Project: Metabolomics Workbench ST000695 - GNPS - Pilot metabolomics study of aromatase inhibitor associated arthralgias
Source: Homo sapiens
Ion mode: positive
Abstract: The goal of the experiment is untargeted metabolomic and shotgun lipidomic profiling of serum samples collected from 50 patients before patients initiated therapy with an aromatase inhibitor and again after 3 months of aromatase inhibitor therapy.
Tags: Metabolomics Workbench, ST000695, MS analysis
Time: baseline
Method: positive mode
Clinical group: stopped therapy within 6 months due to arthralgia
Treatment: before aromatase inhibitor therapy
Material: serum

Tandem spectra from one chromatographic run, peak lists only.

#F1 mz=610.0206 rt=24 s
112.897 / 53, 114.893 / 24, 191.991 / 35, 212.969 / 23, 260.932 / 19, 268.827 / 34, 276.897 / 57, 284.976 / 31, 292.878 / 100, 294.876 / 33, 300.948 / 20, 428.762 / 19, 434.843 / 29, 450.806 / 15, 492.786 / 15, 500.708 / 15, 510.768 / 16, 511.749 / 39, 514.843 / 16, 530.982 / 16, 546.957 / 32, 550.054 / 43

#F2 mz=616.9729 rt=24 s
112.894 / 43, 114.894 / 78, 136.941 / 29, 268.833 / 29, 270.832 / 31, 272.827 / 36, 276.905 / 33, 278.893 / 30, 292.878 / 41, 294.873 / 83, 296.874 / 45, 300.943 / 31, 436.830 / 28, 452.770 / 29, 452.808 / 44, 460.856 / 19, 474.851 / 28, 476.828 / 36, 498.882 / 17, 516.830 / 16, 518.833 / 100, 534.801 / 37

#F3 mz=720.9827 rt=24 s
112.895 / 27, 114.894 / 25, 136.942 / 24, 218.943 / 23, 268.833 / 28, 270.833 / 19, 276.901 / 23, 278.898 / 46, 292.878 / 30, 294.875 / 100, 300.943 / 29, 316.920 / 19, 398.922 / 22, 442.912 / 29, 458.878 / 65, 474.854 / 21, 540.887 / 94, 556.858 / 76, 562.931 / 21, 564.927 / 20, 622.882 / 47, 638.859 / 23

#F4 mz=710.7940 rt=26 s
136.939 / 27, 218.942 / 40, 234.913 / 41, 276.900 / 24, 284.975 / 89, 292.879 / 71, 300.947 / 77, 316.917 / 29, 334.893 / 31, 382.942 / 23, 448.981 / 43, 464.955 / 86, 514.841 / 28, 514.871 / 49, 530.814 / 46, 530.983 / 49, 546.957 / 73, 554.863 / 24, 612.832 / 57, 612.860 / 30, 628.793 / 27, 710.805 / 100

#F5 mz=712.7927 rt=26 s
112.896 / 17, 138.936 / 17, 234.917 / 14, 276.903 / 15, 278.896 / 15, 284.971 / 19, 286.970 / 19, 292.872 / 27, 294.873 / 48, 316.922 / 31, 332.895 / 18, 434.837 / 24, 450.805 / 27, 456.875 / 19, 516.865 / 32, 532.811 / 50, 548.776 / 51, 548.950 / 18, 556.852 / 18, 614.825 / 40, 614.872 / 31, 712.796 / 100

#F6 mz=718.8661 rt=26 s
112.896 / 16, 136.940 / 16, 218.942 / 10, 276.901 / 35, 292.876 / 62, 300.949 / 13, 316.920 / 14, 374.879 / 7, 440.901 / 9, 440.917 / 7, 456.880 / 27, 480.934 / 15, 538.887 / 54, 546.952 / 8, 554.846 / 24, 554.867 / 16, 562.926 / 17, 578.914 / 10, 620.890 / 20, 636.848 / 7, 636.870 / 11, 718.869 / 100

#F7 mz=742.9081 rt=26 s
136.940 / 13, 202.967 / 5, 218.944 / 24, 234.916 / 8, 284.974 / 10, 292.878 / 8, 300.946 / 45, 316.922 / 36, 382.948 / 18, 398.923 / 19, 414.899 / 5, 464.955 / 29, 480.927 / 43, 496.904 / 6, 546.766 / 5, 546.945 / 7, 562.930 / 63, 578.905 / 28, 644.763 / 5, 644.934 / 27, 660.908 / 10, 742.910 / 100

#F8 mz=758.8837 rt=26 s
136.939 / 18, 218.942 / 28, 234.914 / 13, 284.973 / 4, 300.945 / 39, 316.921 / 56, 332.894 / 8, 382.953 / 11, 398.923 / 23, 414.908 / 11, 464.954 / 17, 480.930 / 44, 496.905 / 26, 496.932 / 3, 562.930 / 32, 578.903 / 71, 594.855 / 3, 594.873 / 7, 594.896 / 6, 660.904 / 35, 676.890 / 3, 758.887 / 100

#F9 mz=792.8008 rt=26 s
136.940 / 35, 218.941 / 42, 234.916 / 36, 284.975 / 60, 292.872 / 65, 316.923 / 76, 318.914 / 80, 332.891 / 39, 334.891 / 40, 414.905 / 34, 496.902 / 59, 498.901 / 37, 514.869 / 57, 530.825 / 58, 530.980 / 47, 546.970 / 36, 596.878 / 100, 612.834 / 45, 612.851 / 71, 628.946 / 54, 694.846 / 87, 792.790 / 97

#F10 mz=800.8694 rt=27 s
218.949 / 15, 276.904 / 27, 284.969 / 9, 292.875 / 34, 300.949 / 17, 310.844 / 12, 316.916 / 13, 440.900 / 14, 456.877 / 25, 472.857 / 7, 480.922 / 19, 522.904 / 12, 522.924 / 7, 538.884 / 31, 604.795 / 11, 604.906 / 8, 620.881 / 22, 620.902 / 12, 636.862 / 22, 702.879 / 28, 718.866 / 19, 800.868 / 100

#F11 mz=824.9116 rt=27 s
136.940 / 6, 218.944 / 10, 234.919 / 8, 284.974 / 11, 292.877 / 6, 300.948 / 39, 316.921 / 24, 382.950 / 9, 398.922 / 10, 448.988 / 4, 464.953 / 30, 480.927 / 32, 546.957 / 25, 562.932 / 38, 578.899 / 7, 644.933 / 19, 644.962 / 10, 660.912 / 19, 726.760 / 5, 726.931 / 14, 742.921 / 7, 824.916 / 100

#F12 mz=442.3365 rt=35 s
59.050 / 8, 89.061 / 5, 101.095 / 3, 103.075 / 4, 117.089 / 3, 131.107 / 2, 133.087 / 3, 159.135 / 5, 175.132 / 5, 177.108 / 5, 196.036 / 3, 203.170 / 3, 205.147 / 2, 425.253 / 3, 425.316 / 63, 433.811 / 7, 442.337 / 100
